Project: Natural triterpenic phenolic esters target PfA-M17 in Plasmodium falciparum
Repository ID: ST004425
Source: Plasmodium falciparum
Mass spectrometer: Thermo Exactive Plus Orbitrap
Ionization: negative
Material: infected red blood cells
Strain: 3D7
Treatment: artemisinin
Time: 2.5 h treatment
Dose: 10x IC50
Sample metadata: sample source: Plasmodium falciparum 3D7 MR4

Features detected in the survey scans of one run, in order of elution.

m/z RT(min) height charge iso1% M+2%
399.360 21.10 1.2e6 - - -
551.491 21.10 1.2e6 1 36 -
374.266 21.10 8.2e5 - - -
375.287 21.10 6.7e5 - - -
448.308 21.10 5.3e5 1 26 -
373.263 21.11 1.3e6 - - -
387.324 21.11 9.5e5 - - -
355.297 21.13 3.8e6 1 22 -
611.512 21.13 7.3e5 - - -
369.313 21.13 5.4e5 - - -
367.297 21.14 1.2e6 1 21 -
470.433 21.14 4.7e5 - - -
399.323 21.15 2.3e6 1 27 -
475.393 21.15 2.2e6 1 26 -
492.407 21.15 7.6e5 - - -
432.385 21.15 7.5e5 1 31 -
457.365 21.15 5.4e5 1 28 -
474.397 21.15 5.4e5 - - -
519.400 21.15 4.8e5 - - -
334.239 21.16 2.7e6 1 21 -
380.281 21.16 6.3e5 1 25 -
621.533 21.16 5.5e5 1 41 -
384.276 21.17 2.4e6 1 22 -
428.350 21.17 1.3e6 1 25 -
345.257 21.17 4.9e6 1 19 4
425.303 21.17 4.1e6 1 27 4
469.365 21.17 3.5e6 1 28 4
471.381 21.17 1.7e6 1 28 -
365.281 21.17 1.4e6 1 23 -
567.486 21.17 1.1e6 1 31 -
344.260 21.17 1.1e6 1 16 83
336.255 21.17 9.9e5 1 23 -
389.264 21.18 7.2e5 1 22 21
445.321 21.18 5.0e5 1 30 -
369.276 21.19 2.2e6 1 21 -
429.297 21.19 1.8e6 1 22 -
438.359 21.19 5.8e5 1 28 -
442.366 21.20 6.5e5 1 23 -
624.533 21.21 6.3e5 - - -
311.223 21.22 6.1e5 - - -
430.282 21.23 1.8e6 1 22 -
443.386 21.23 1.5e6 1 28 -
376.263 21.24 2.4e6 1 23 35
790.127 21.24 5.4e5 - - -
672.189 21.25 1.0e6 1 40 -
332.225 21.25 7.2e5 - - -
630.178 21.25 6.3e5 1 40 -
428.339 21.25 6.1e5 1 23 23
644.194 21.25 5.1e5 1 42 -
399.360 21.26 9.3e5 1 26 -
587.468 21.26 8.5e5 1 34 26
443.305 21.27 9.2e5 1 28 26
465.334 21.28 3.6e6 1 26 -
568.507 21.28 1.4e6 1 36 -
393.313 21.29 7.5e5 1 27 -
486.392 21.31 2.1e6 - - -
470.361 21.31 7.6e5 1 25 -
368.281 21.31 7.5e5 1 21 -
337.206 21.31 6.8e5 - - -
319.228 21.34 3.3e6 1 21 -
399.287 21.34 1.6e6 1 23 -
377.282 21.34 6.6e5 1 25 -
431.313 21.34 1.5e6 1 24 -
428.350 21.34 1.0e6 1 23 -
404.306 21.34 9.4e5 - - -
519.400 21.34 6.7e5 1 24 21
427.318 21.35 1.4e6 1 24 -
475.393 21.36 3.8e6 1 27 4
474.397 21.36 1.0e6 - - -
373.263 21.37 4.9e5 1 27 -
290.177 21.37 4.9e5 - - -
339.200 21.37 4.8e5 - - -
526.460 21.38 1.7e6 1 36 -
397.308 21.39 5.0e6 1 24 3
407.329 21.39 2.1e6 1 24 -
439.355 21.39 6.0e5 1 27 -
423.323 21.40 2.8e6 1 25 -
401.339 21.40 9.6e5 1 22 -
433.309 21.40 9.1e5 1 25 -
487.395 21.40 6.2e5 - - -
769.679 21.41 4.5e6 1 48 12
457.402 21.41 1.1e6 1 27 -
442.318 21.41 1.1e6 1 26 -
727.596 21.41 9.7e5 1 42 -
412.319 21.41 8.1e5 1 19 -
522.284 21.41 7.0e5 1 23 -
529.386 21.41 5.3e5 1 28 -
511.376 21.41 4.7e5 1 24 -
495.345 21.42 1.2e6 1 31 -
445.329 21.42 7.8e5 1 22 -
582.449 21.43 3.2e6 1 34 6
443.349 21.43 2.6e6 1 27 -
628.528 21.43 2.2e6 1 36 7
334.240 21.43 9.9e5 1 14 -
418.292 21.43 8.2e5 - - -
483.273 21.43 5.1e5 - - -
401.303 21.44 2.9e6 - - -
473.324 21.44 1.1e6 1 29 -
438.359 21.45 1.0e6 1 28 -
346.239 21.46 6.9e5 1 21 -
411.324 21.48 3.6e6 1 25 -
386.292 21.48 1.1e6 1 22 -
441.370 21.49 1.4e6 1 28 -
359.292 21.50 3.3e6 1 22 -
299.271 21.50 9.5e5 1 18 -
481.366 21.50 8.5e5 1 27 -
349.250 21.50 7.2e5 1 25 -
402.306 21.50 7.1e5 1 18 -
531.456 21.50 4.9e5 - - -
346.260 21.51 1.6e6 1 18 -
455.386 21.51 1.5e6 - - -
783.695 21.51 1.4e6 1 45 12
469.438 21.54 2.5e6 1 31 -
488.412 21.55 3.5e6 - - -
533.415 21.55 2.0e6 1 27 6
855.789 21.55 1.7e6 1 59 17
383.292 21.55 8.9e5 1 23 -
254.249 21.56 3.3e6 1 16 -
532.419 21.56 9.8e5 - - -
503.424 21.56 7.5e5 1 31 -
528.475 21.56 5.6e5 1 35 -
432.385 21.57 6.0e5 1 32 -
365.281 21.58 6.7e5 1 24 -
272.224 21.60 2.8e6 1 16 -
334.241 21.60 5.8e5 - - -
373.271 21.62 9.6e5 1 18 19
266.213 21.62 5.5e5 - - -
522.285 21.62 4.7e5 1 27 -
338.271 21.63 1.2e6 1 20 -
582.523 21.64 6.4e5 - - -
455.423 21.65 1.3e6 1 27 -
286.239 21.65 1.1e6 1 17 -
379.297 21.65 6.7e5 1 25 -
398.365 21.65 5.8e5 1 26 -
415.355 21.66 1.7e6 1 26 -
459.309 21.66 8.6e5 1 23 -
469.402 21.66 6.6e5 1 28 -
399.304 21.66 4.8e5 - - -
474.397 21.67 1.1e6 - - -
475.393 21.68 4.5e6 1 27 5
519.400 21.68 8.7e5 1 31 -
435.324 21.68 7.3e5 1 25 -
518.404 21.68 4.8e5 - - -
337.287 21.68 3.0e6 1 22 -
428.314 21.68 2.8e6 1 23 -
457.402 21.69 1.4e6 1 28 10
507.418 21.71 8.1e5 - - -
346.241 21.73 1.8e6 1 16 -
340.250 21.73 6.0e5 1 22 -
485.361 21.74 1.6e6 1 29 -
385.344 21.75 2.0e6 1 23 -
272.224 21.76 1.1e6 1 15 -
317.251 21.76 8.6e5 1 18 -
492.407 21.77 1.0e6 1 32 -
425.303 21.77 9.3e5 1 26 -
365.282 21.77 6.6e5 1 22 -
427.318 21.77 6.5e5 1 24 -
500.280 21.78 5.5e5 1 27 -
382.297 21.79 6.8e5 1 21 -
385.308 21.80 9.4e5 1 23 -
455.350 21.80 6.9e5 1 28 -
484.377 21.81 8.9e5 1 26 -
354.266 21.81 6.8e5 1 22 -
521.397 21.82 1.0e6 1 29 -
434.292 21.86 7.6e5 1 27 -
406.345 21.86 6.9e5 1 25 -
415.355 21.91 2.3e6 1 23 -
277.181 21.91 1.6e6 1 18 -
317.213 21.91 1.0e6 1 22 -
334.239 21.92 1.1e6 1 21 -
254.249 21.93 3.9e6 1 17 -
533.415 21.93 2.2e6 1 31 5
855.789 21.93 2.1e6 1 53 18
503.424 21.93 7.4e5 1 29 -
498.356 21.93 5.0e5 1 24 -
488.413 21.94 4.0e6 - - -
532.419 21.94 1.2e6 - - -
783.695 21.95 1.5e6 1 47 11
765.685 21.95 9.2e5 1 57 -
873.752 21.95 6.3e5 1 65 21
421.308 21.96 8.3e5 1 23 -
391.275 21.97 2.3e6 1 22 31
443.349 21.97 5.4e5 1 25 -
526.460 21.98 1.4e6 1 31 -
360.276 21.98 9.7e5 1 21 -
429.333 21.98 5.6e5 1 23 -
477.334 21.98 4.9e5 1 27 -
449.339 22.00 1.2e6 1 28 -
396.276 22.00 4.8e5 1 24 -
416.391 22.01 4.3e6 1 30 4
455.423 22.01 4.7e5 1 32 -
370.261 22.02 5.9e5 1 19 -
497.397 22.03 5.6e5 1 27 -
489.279 22.04 5.8e5 1 29 -
377.295 22.05 6.9e5 1 20 28
341.318 22.06 4.1e6 1 22 2
395.292 22.06 9.1e5 1 24 -
568.507 22.07 9.7e5 1 34 -
429.370 22.07 7.2e5 1 27 -
466.366 22.07 7.0e5 1 28 -
